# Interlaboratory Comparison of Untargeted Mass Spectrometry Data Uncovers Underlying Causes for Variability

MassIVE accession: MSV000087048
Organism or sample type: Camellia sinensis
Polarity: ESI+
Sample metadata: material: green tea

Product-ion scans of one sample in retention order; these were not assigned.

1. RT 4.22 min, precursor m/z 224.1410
182.958:0.036; 166.061:0.076; 165.055:1.000; 141.958:0.082; 141.935:0.036; 121.066:0.236; 119.051:0.053; 101.951:0.171; 97.969:0.142; 93.070:0.275; 79.054:0.080; 58.065:0.043

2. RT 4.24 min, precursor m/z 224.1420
182.963:0.033; 167.059:0.032; 166.058:0.091; 165.056:1.000; 141.961:0.075; 137.964:0.033; 121.065:0.324; 119.050:0.049; 101.950:0.148; 97.969:0.157; 94.075:0.036; 93.070:0.333; 91.053:0.032; 79.055:0.088

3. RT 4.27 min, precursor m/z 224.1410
167.064:0.037; 166.059:0.119; 165.056:1.000; 141.959:0.047; 121.067:0.175; 101.950:0.155; 97.970:0.091; 93.070:0.271; 79.054:0.071; 60.080:0.032

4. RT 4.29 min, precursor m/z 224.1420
166.059:0.135; 165.056:1.000; 142.977:0.037; 141.960:0.082; 138.970:0.035; 121.065:0.274; 119.050:0.057; 101.950:0.202; 97.969:0.121; 93.070:0.308; 91.055:0.045; 79.054:0.051; 60.081:0.036; 58.065:0.052

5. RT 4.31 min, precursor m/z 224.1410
166.059:0.094; 165.055:1.000; 142.974:0.036; 141.959:0.045; 122.071:0.046; 121.065:0.253; 119.051:0.041; 101.951:0.153; 97.969:0.110; 93.070:0.272; 79.056:0.080

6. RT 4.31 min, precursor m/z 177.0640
149.024:0.117; 147.045:0.113; 137.965:0.234; 134.067:0.185; 133.065:0.375; 121.067:0.543; 118.089:0.095; 118.045:0.108; 98.986:0.145; 98.962:1.000; 97.991:0.158; 96.964:0.117; 96.939:0.117; 91.054:0.092

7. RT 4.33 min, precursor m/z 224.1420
167.069:0.043; 166.058:0.087; 165.055:1.000; 141.961:0.078; 141.938:0.035; 137.965:0.039; 121.066:0.327; 119.051:0.060; 101.952:0.155; 97.969:0.149; 93.070:0.370; 79.054:0.062; 60.082:0.047; 58.067:0.032

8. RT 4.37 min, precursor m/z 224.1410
166.059:0.090; 165.055:1.000; 141.959:0.032; 137.964:0.030; 122.067:0.032; 121.065:0.312; 101.950:0.197; 97.969:0.064; 93.070:0.295; 79.054:0.078; 60.081:0.037; 58.064:0.037

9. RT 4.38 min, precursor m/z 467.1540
320.086:0.080; 320.075:0.105; 319.082:0.660; 317.100:0.090; 299.088:0.065; 298.986:0.076; 287.095:0.166; 181.053:0.057; 165.058:0.123; 164.044:0.204; 163.038:1.000; 131.050:0.738; 121.067:0.073; 105.069:0.055

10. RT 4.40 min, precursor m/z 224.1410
182.963:0.036; 166.060:0.082; 165.056:1.000; 141.960:0.038; 141.932:0.032; 121.065:0.317; 119.049:0.037; 101.950:0.215; 97.969:0.056; 93.070:0.397; 91.056:0.035; 79.053:0.082; 60.083:0.041

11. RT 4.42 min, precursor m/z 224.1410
166.059:0.122; 165.055:1.000; 141.933:0.031; 122.067:0.050; 121.066:0.250; 101.951:0.186; 99.967:0.031; 97.969:0.069; 93.070:0.404; 79.055:0.078; 60.081:0.036; 58.066:0.037

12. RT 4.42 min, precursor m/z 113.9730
92.000:1.000; 91.057:0.173; 89.041:0.421; 79.053:0.193; 77.040:0.649; 75.947:0.140; 74.061:0.377; 72.936:0.842; 59.071:0.254; 58.066:0.833

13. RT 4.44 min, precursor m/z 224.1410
166.059:0.084; 165.055:1.000; 121.066:0.326; 119.049:0.044; 101.951:0.148; 97.968:0.078; 94.074:0.063; 93.071:0.274; 91.054:0.054; 79.054:0.059

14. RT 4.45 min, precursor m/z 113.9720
102.943:0.098; 102.052:0.226; 98.983:0.108; 90.047:0.140; 87.023:0.098; 83.993:0.244; 81.992:0.183; 80.969:0.128; 77.041:0.122; 76.935:0.139; 75.026:0.537; 72.938:1.000; 59.076:0.297; 58.067:0.226

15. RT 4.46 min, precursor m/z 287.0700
271.159:0.379; 249.871:0.103; 249.050:0.292; 245.897:0.096; 197.115:0.094; 187.040:0.112; 165.055:0.211; 163.042:0.128; 158.114:0.097; 151.042:0.146; 139.040:1.000; 135.044:0.094; 123.048:0.281; 111.019:0.093

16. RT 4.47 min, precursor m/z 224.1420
166.061:0.114; 165.055:1.000; 154.051:0.206; 138.974:0.035; 137.964:0.048; 122.068:0.042; 121.066:0.279; 119.050:0.047; 101.950:0.174; 97.970:0.055; 94.077:0.033; 93.071:0.296; 91.054:0.045; 79.054:0.105

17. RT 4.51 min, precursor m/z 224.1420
166.061:0.128; 165.055:1.000; 154.053:0.046; 142.976:0.037; 141.960:0.042; 132.045:0.056; 121.066:0.263; 119.049:0.057; 101.950:0.204; 97.970:0.120; 93.071:0.303; 79.055:0.070; 60.081:0.042; 58.065:0.045

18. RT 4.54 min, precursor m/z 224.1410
166.059:0.105; 165.055:1.000; 142.975:0.031; 141.961:0.046; 121.065:0.263; 119.049:0.048; 101.951:0.144; 97.970:0.090; 93.070:0.242; 91.054:0.041; 79.054:0.085; 58.064:0.038

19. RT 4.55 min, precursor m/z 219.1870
204.146:0.210; 203.144:1.000; 178.123:0.095; 163.040:0.040; 161.134:0.040; 136.932:0.260; 121.103:0.055; 119.051:0.057

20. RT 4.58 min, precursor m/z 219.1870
204.146:0.187; 203.143:1.000; 178.122:0.154; 163.041:0.055; 161.134:0.046; 136.932:0.377; 121.099:0.063; 119.049:0.103; 118.922:0.074; 91.054:0.045; 90.054:0.064

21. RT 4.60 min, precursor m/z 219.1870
204.145:0.066; 203.142:0.534; 202.111:0.039; 178.123:0.308; 174.077:0.041; 163.148:0.089; 163.040:0.169; 161.135:0.045; 142.086:0.046; 136.932:1.000; 135.042:0.085; 119.051:0.151; 118.920:0.104; 90.056:0.110

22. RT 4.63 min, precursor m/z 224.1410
166.058:0.101; 165.055:1.000; 141.959:0.034; 137.966:0.039; 122.067:0.042; 121.065:0.269; 119.049:0.038; 101.951:0.141; 97.969:0.066; 93.070:0.244; 79.055:0.078

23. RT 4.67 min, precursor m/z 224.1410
208.169:0.248; 180.175:0.223; 165.056:1.000; 163.148:0.169; 141.960:0.056; 121.066:0.269; 107.087:0.056; 101.951:0.166; 97.969:0.073; 95.086:0.059; 93.071:0.357; 83.085:0.061; 81.070:0.060; 79.055:0.111

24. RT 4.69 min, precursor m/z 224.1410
208.170:0.122; 182.960:0.036; 181.157:0.037; 180.176:0.112; 166.058:0.123; 165.055:1.000; 163.148:0.072; 163.074:0.050; 141.955:0.067; 121.065:0.268; 101.951:0.161; 97.966:0.047; 93.070:0.318; 79.055:0.062

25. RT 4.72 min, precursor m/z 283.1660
207.099:0.235; 178.091:0.106; 177.089:1.000

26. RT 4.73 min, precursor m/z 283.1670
253.140:0.032; 207.100:0.249; 178.090:0.113; 177.089:1.000; 163.071:0.038

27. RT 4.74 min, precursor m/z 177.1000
150.074:0.139; 149.025:0.194; 148.061:0.117; 137.966:0.171; 136.935:0.129; 135.048:0.109; 123.070:0.111; 117.020:0.139; 109.971:0.090; 98.987:0.161; 98.961:1.000; 97.993:0.096; 96.056:0.292; 69.044:0.648

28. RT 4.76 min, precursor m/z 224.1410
166.058:0.052; 165.055:1.000; 121.065:0.325; 101.951:0.127; 97.969:0.046; 93.070:0.232; 79.055:0.043

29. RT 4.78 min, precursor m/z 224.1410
166.058:0.107; 165.055:1.000; 142.977:0.031; 141.960:0.037; 141.937:0.050; 138.970:0.038; 121.066:0.255; 119.050:0.041; 101.951:0.141; 97.968:0.070; 93.070:0.251; 79.054:0.057

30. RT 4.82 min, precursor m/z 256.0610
196.007:0.096; 195.012:0.130; 194.010:1.000; 136.932:0.140

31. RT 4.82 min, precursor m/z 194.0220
165.978:0.033; 139.070:0.066; 138.067:1.000; 135.045:0.201; 115.966:0.035; 113.964:0.295; 110.073:0.093; 72.936:0.059; 71.951:0.045

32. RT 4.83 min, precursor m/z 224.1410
166.060:0.074; 165.055:1.000; 141.960:0.033; 137.963:0.031; 121.065:0.286; 119.051:0.034; 101.951:0.189; 97.969:0.070; 94.074:0.042; 93.070:0.364; 79.055:0.074; 58.065:0.036

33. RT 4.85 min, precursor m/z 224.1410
166.058:0.083; 165.055:1.000; 141.959:0.036; 121.065:0.280; 119.051:0.042; 101.950:0.182; 97.971:0.054; 93.071:0.316; 79.054:0.038; 58.067:0.034

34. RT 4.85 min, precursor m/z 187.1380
162.048:0.060; 142.067:0.060; 138.086:0.049; 105.050:0.041; 90.016:0.055; 89.023:0.031; 88.022:1.000; 83.087:0.231

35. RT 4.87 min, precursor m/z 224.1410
182.964:0.030; 166.060:0.088; 165.055:1.000; 142.976:0.040; 141.959:0.032; 141.937:0.037; 122.067:0.038; 121.066:0.281; 119.048:0.034; 101.950:0.157; 97.968:0.071; 93.070:0.309; 91.055:0.031; 79.055:0.120

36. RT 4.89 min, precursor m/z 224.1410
182.961:0.045; 166.058:0.141; 165.056:1.000; 141.959:0.051; 137.962:0.052; 121.066:0.357; 119.048:0.048; 101.950:0.216; 100.112:0.031; 97.970:0.084; 93.070:0.259; 79.055:0.083; 60.081:0.031; 58.065:0.038

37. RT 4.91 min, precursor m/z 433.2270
390.184:0.068; 389.181:0.298; 345.155:0.079; 261.133:0.057; 218.110:0.034; 217.107:0.305; 199.096:0.034; 174.086:0.030; 173.082:0.278; 156.075:0.078; 155.071:1.000; 111.044:0.066

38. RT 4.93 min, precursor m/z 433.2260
390.185:0.139; 389.181:0.319; 345.154:0.039; 261.128:0.037; 218.113:0.054; 217.107:0.313; 173.082:0.312; 156.073:0.082; 155.071:1.000; 111.044:0.059

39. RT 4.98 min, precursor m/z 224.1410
182.961:0.034; 166.060:0.122; 165.055:1.000; 141.960:0.032; 138.971:0.051; 137.966:0.033; 121.066:0.361; 119.050:0.054; 101.950:0.221; 97.969:0.067; 93.070:0.335; 79.054:0.079; 60.080:0.036

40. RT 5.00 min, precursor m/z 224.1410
182.963:0.040; 166.058:0.108; 165.055:1.000; 137.965:0.034; 121.066:0.247; 101.950:0.187; 97.968:0.041; 93.071:0.282; 91.054:0.030; 79.054:0.082; 58.066:0.053

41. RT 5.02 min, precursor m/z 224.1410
182.963:0.043; 166.055:0.067; 165.055:1.000; 142.975:0.036; 138.974:0.038; 121.066:0.303; 101.950:0.119; 97.970:0.034; 93.070:0.316; 79.055:0.066

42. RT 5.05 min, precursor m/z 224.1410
166.059:0.124; 165.056:1.000; 142.978:0.035; 141.959:0.030; 121.066:0.263; 119.054:0.047; 101.950:0.134; 97.968:0.039; 93.070:0.277; 91.053:0.032; 79.053:0.092

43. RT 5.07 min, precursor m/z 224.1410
166.059:0.089; 165.055:1.000; 141.959:0.030; 137.966:0.034; 121.066:0.245; 119.049:0.054; 101.950:0.187; 97.968:0.063; 93.070:0.284; 91.054:0.049; 79.054:0.107; 60.083:0.034

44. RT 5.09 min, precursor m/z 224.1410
166.060:0.086; 165.055:1.000; 142.980:0.042; 141.935:0.035; 121.067:0.324; 119.049:0.070; 101.950:0.161; 97.969:0.045; 93.071:0.373; 79.053:0.090; 60.081:0.032; 58.065:0.042

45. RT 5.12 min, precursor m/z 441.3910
424.362:0.290; 423.361:0.916; 406.362:0.212; 405.359:0.312; 346.782:0.165; 217.196:0.340; 215.175:0.177; 205.197:0.270; 203.181:0.207; 186.151:0.160; 139.040:1.000; 135.119:0.242; 123.115:0.184; 123.041:0.490

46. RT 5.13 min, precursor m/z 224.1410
182.960:0.031; 175.148:0.032; 166.060:0.124; 165.056:1.000; 142.976:0.031; 141.957:0.033; 121.065:0.315; 101.950:0.168; 97.969:0.043; 94.074:0.042; 93.070:0.248; 79.055:0.073

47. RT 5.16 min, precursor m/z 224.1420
166.060:0.108; 165.055:1.000; 121.065:0.227; 119.051:0.060; 101.951:0.124; 93.070:0.368; 79.055:0.102

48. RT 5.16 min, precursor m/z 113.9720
97.956:0.246; 91.056:0.354; 90.003:0.631; 89.035:0.431; 77.041:0.711; 77.035:0.654; 74.938:0.277; 74.099:0.631; 72.935:0.646; 58.064:1.000

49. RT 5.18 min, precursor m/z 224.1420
166.059:0.079; 165.055:1.000; 138.974:0.037; 137.963:0.035; 121.066:0.255; 119.049:0.036; 101.950:0.160; 97.969:0.041; 95.087:0.031; 93.071:0.292; 91.053:0.032; 79.054:0.039

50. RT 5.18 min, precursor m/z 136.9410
116.972:0.038; 110.074:0.073; 98.985:1.000; 98.961:0.483; 97.041:0.046; 93.071:0.071; 83.063:0.037; 80.974:0.135

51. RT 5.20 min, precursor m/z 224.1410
193.160:0.046; 187.128:0.092; 175.149:0.045; 166.058:0.108; 165.056:1.000; 121.065:0.276; 119.050:0.041; 109.102:0.037; 101.950:0.173; 93.070:0.297; 79.055:0.080; 58.064:0.048

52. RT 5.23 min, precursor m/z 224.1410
195.991:0.044; 195.005:0.073; 182.961:0.041; 166.060:0.191; 165.055:1.000; 121.065:0.331; 119.050:0.066; 101.950:0.235; 97.969:0.044; 95.084:0.048; 94.074:0.067; 93.070:0.423; 79.054:0.089; 58.066:0.061

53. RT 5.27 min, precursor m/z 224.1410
193.159:0.039; 175.149:0.043; 166.058:0.104; 165.056:1.000; 141.961:0.045; 122.069:0.034; 121.065:0.273; 119.050:0.047; 109.102:0.038; 101.951:0.190; 97.101:0.035; 95.087:0.053; 93.071:0.359; 79.054:0.069

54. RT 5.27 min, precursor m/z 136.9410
121.029:0.040; 98.985:1.000; 98.962:0.376; 80.973:0.122

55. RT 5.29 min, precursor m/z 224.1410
193.155:0.055; 175.148:0.078; 166.059:0.112; 165.056:1.000; 142.976:0.040; 121.065:0.326; 109.102:0.070; 101.950:0.197; 97.970:0.048; 95.087:0.096; 93.070:0.313; 91.055:0.050; 83.087:0.036; 79.055:0.085

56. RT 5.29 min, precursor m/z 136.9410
121.027:0.044; 98.984:1.000; 98.962:0.542; 97.991:0.034; 80.974:0.159

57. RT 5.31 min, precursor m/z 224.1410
193.159:0.045; 175.151:0.067; 166.060:0.063; 165.056:1.000; 142.979:0.054; 122.070:0.039; 121.066:0.274; 109.101:0.067; 101.951:0.171; 95.087:0.068; 93.070:0.283; 91.055:0.036; 83.086:0.055; 79.055:0.077

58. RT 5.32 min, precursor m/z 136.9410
122.036:0.103; 98.984:1.000; 98.962:0.364; 93.072:0.053; 80.976:0.202

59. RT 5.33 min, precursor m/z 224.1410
193.158:0.064; 182.962:0.040; 175.150:0.114; 166.057:0.095; 165.055:1.000; 151.147:0.043; 121.066:0.231; 119.048:0.045; 109.101:0.089; 101.950:0.157; 95.084:0.091; 93.070:0.380; 83.087:0.047; 79.054:0.094

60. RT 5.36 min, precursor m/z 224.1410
211.168:0.049; 193.158:0.048; 175.149:0.118; 166.059:0.115; 165.055:1.000; 142.977:0.048; 137.965:0.051; 121.066:0.289; 109.102:0.073; 101.951:0.218; 95.086:0.080; 93.071:0.285; 81.071:0.043; 79.055:0.091

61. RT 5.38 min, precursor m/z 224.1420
208.034:0.055; 207.033:0.075; 175.147:0.074; 166.058:0.123; 165.055:1.000; 133.100:0.053; 121.064:0.304; 119.051:0.065; 101.950:0.197; 95.086:0.168; 93.070:0.410; 91.054:0.048; 79.056:0.066; 58.065:0.052

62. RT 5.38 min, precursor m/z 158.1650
129.068:0.033; 119.958:0.036; 117.960:0.047; 115.966:0.083; 114.092:0.036; 103.095:0.113; 102.092:1.000; 76.932:0.034; 74.938:0.030; 57.069:0.107

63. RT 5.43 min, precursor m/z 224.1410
207.031:0.053; 185.012:0.037; 166.059:0.082; 165.055:1.000; 121.066:0.307; 119.050:0.038; 101.949:0.133; 97.970:0.030; 93.071:0.286; 79.054:0.095

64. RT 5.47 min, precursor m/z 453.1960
410.154:0.182; 409.150:0.794; 365.123:0.149; 347.112:0.046; 282.105:0.037; 281.103:0.210; 238.080:0.079; 237.076:0.515; 194.054:0.037; 193.050:0.418; 156.075:0.089; 155.071:1.000; 149.024:0.055; 111.045:0.046

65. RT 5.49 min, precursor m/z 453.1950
410.152:0.181; 409.150:0.786; 365.123:0.144; 347.113:0.051; 281.101:0.192; 238.079:0.072; 237.076:0.593; 194.054:0.046; 193.050:0.419; 156.075:0.054; 155.071:1.000; 149.023:0.031

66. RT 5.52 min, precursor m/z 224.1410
166.058:0.065; 165.056:0.632; 143.119:0.302; 121.065:0.142; 101.951:0.112; 101.117:0.070; 100.113:1.000; 93.071:0.190; 83.086:0.146; 79.055:0.039; 61.039:0.044

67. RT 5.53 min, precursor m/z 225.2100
165.055:0.085; 143.118:0.291; 101.951:0.030; 101.116:0.077; 100.113:1.000; 83.086:0.108

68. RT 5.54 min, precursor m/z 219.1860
204.146:0.094; 203.144:0.407; 202.110:0.079; 178.123:0.334; 163.041:0.096; 136.932:1.000; 135.045:0.068; 119.051:0.166; 118.921:0.070; 95.973:0.047; 95.091:0.044; 92.051:0.061; 91.053:0.055; 90.054:0.096

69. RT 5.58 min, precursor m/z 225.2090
166.059:0.102; 165.055:0.687; 144.122:0.031; 143.119:0.350; 122.068:0.045; 121.066:0.172; 119.050:0.033; 101.950:0.163; 101.116:0.071; 100.113:1.000; 93.071:0.218; 83.085:0.175; 79.053:0.065; 61.041:0.052

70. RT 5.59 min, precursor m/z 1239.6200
1123.505:0.619; 970.847:0.405; 945.271:0.595; 641.120:0.603; 639.152:0.448; 626.151:0.587; 625.159:1.000; 565.410:0.413; 483.129:0.437; 455.360:0.405; 437.336:0.865; 403.235:0.405; 224.089:0.413; 177.039:0.484

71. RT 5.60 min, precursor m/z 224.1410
166.059:0.089; 165.055:1.000; 143.120:0.148; 142.975:0.039; 121.066:0.302; 119.048:0.043; 101.950:0.152; 100.113:0.487; 93.070:0.403; 91.057:0.035; 83.085:0.048; 79.054:0.107; 77.037:0.042; 60.080:0.038

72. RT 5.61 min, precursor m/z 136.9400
116.972:0.048; 113.029:0.035; 98.985:1.000; 98.962:0.616; 97.042:0.033; 93.071:0.071; 83.059:0.046; 80.974:0.186

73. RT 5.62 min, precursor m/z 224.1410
166.058:0.136; 165.055:1.000; 143.121:0.105; 122.069:0.040; 121.065:0.299; 119.051:0.048; 101.951:0.136; 100.113:0.289; 93.070:0.363; 83.085:0.041; 79.054:0.118; 60.080:0.036

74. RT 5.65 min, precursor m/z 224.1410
166.060:0.138; 165.055:1.000; 143.119:0.063; 122.069:0.036; 121.065:0.310; 119.049:0.046; 101.952:0.143; 100.112:0.191; 93.070:0.404; 79.056:0.091

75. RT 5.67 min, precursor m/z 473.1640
431.124:0.055; 430.122:0.265; 429.118:1.000; 386.095:0.102; 385.092:0.434; 341.065:0.197; 193.050:0.056; 149.024:0.101

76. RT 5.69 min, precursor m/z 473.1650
431.123:0.042; 430.119:0.246; 429.117:1.000; 386.094:0.079; 385.091:0.406; 342.067:0.032; 341.066:0.161; 193.050:0.044; 149.024:0.082

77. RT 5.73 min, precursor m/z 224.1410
166.058:0.116; 165.055:1.000; 143.119:0.033; 142.977:0.030; 122.068:0.034; 121.066:0.326; 119.050:0.039; 101.950:0.159; 100.112:0.121; 94.076:0.041; 93.070:0.337; 79.054:0.073; 58.065:0.031

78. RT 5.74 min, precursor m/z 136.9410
98.985:1.000; 98.963:0.267; 97.041:0.036; 80.975:0.162

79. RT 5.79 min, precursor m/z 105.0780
103.055:1.000; 95.052:0.053; 79.055:0.802; 78.044:0.123; 77.039:0.456; 65.039:0.117

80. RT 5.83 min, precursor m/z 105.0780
103.045:0.254; 80.061:0.381; 79.054:0.365; 77.040:0.730; 70.066:0.269; 66.033:1.000; 65.038:0.423

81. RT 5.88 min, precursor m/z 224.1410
166.058:0.158; 165.055:1.000; 142.979:0.044; 141.936:0.031; 121.065:0.323; 119.049:0.088; 101.951:0.183; 100.111:0.067; 94.072:0.047; 93.070:0.414; 91.055:0.049; 79.054:0.083; 60.081:0.050

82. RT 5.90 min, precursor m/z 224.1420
166.059:0.143; 165.056:1.000; 121.066:0.356; 119.050:0.038; 101.951:0.171; 100.112:0.079; 93.070:0.348; 79.054:0.084; 60.081:0.036; 58.065:0.066

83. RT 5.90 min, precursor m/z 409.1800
371.193:1.000; 371.160:0.495; 354.219:0.416; 351.047:0.445; 312.931:0.672; 309.015:0.435; 289.118:0.606; 272.210:0.445; 257.036:0.993; 253.159:0.426; 151.027:0.388; 137.131:0.842; 136.934:0.464; 104.118:0.454

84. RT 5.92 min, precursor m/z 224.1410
166.059:0.056; 165.055:1.000; 142.976:0.040; 121.066:0.332; 119.047:0.043; 101.951:0.117; 100.113:0.063; 93.070:0.288; 79.055:0.058; 58.067:0.032

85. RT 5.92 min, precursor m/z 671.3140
661.131:0.308; 660.140:0.231; 659.130:1.000; 652.295:0.214; 419.330:0.685; 401.320:0.296; 377.035:0.337; 284.154:0.298; 283.158:0.504; 283.145:0.281; 231.014:0.223; 220.120:0.317; 211.136:0.279; 207.096:0.337

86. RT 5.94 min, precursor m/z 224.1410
182.961:0.038; 166.060:0.091; 165.056:1.000; 141.936:0.036; 138.973:0.034; 122.070:0.032; 121.065:0.406; 119.049:0.065; 101.951:0.180; 100.113:0.071; 93.070:0.375; 91.056:0.039; 79.055:0.075

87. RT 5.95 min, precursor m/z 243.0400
197.970:0.130; 195.059:0.480; 180.065:0.105; 179.064:1.000; 178.056:0.120; 164.041:0.343; 162.079:0.453; 154.985:0.187; 153.978:0.700; 149.030:0.217; 136.021:0.132; 133.053:0.180; 76.022:0.165; 72.045:0.954

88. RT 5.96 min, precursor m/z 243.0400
197.967:0.105; 195.060:0.363; 179.064:0.879; 178.056:0.091; 164.041:0.292; 163.087:0.105; 162.080:0.451; 154.985:0.174; 153.978:0.694; 149.029:0.188; 136.022:0.111; 133.053:0.130; 76.022:0.106; 72.044:1.000

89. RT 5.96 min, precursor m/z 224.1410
166.059:0.111; 165.055:1.000; 121.066:0.267; 119.050:0.057; 101.950:0.149; 100.113:0.048; 99.968:0.033; 97.970:0.032; 93.071:0.375; 79.054:0.085

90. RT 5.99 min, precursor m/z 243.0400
201.930:0.086; 197.969:0.105; 195.060:0.145; 180.070:0.096; 179.065:1.000; 164.042:0.132; 162.079:0.370; 155.977:0.122; 154.985:0.101; 153.979:0.485; 136.024:0.117; 124.088:0.283; 76.023:0.133; 72.044:0.792

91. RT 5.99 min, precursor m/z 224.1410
166.059:0.100; 165.055:1.000; 143.117:0.038; 121.065:0.247; 119.050:0.037; 101.951:0.128; 100.112:0.073; 93.070:0.327; 79.055:0.065
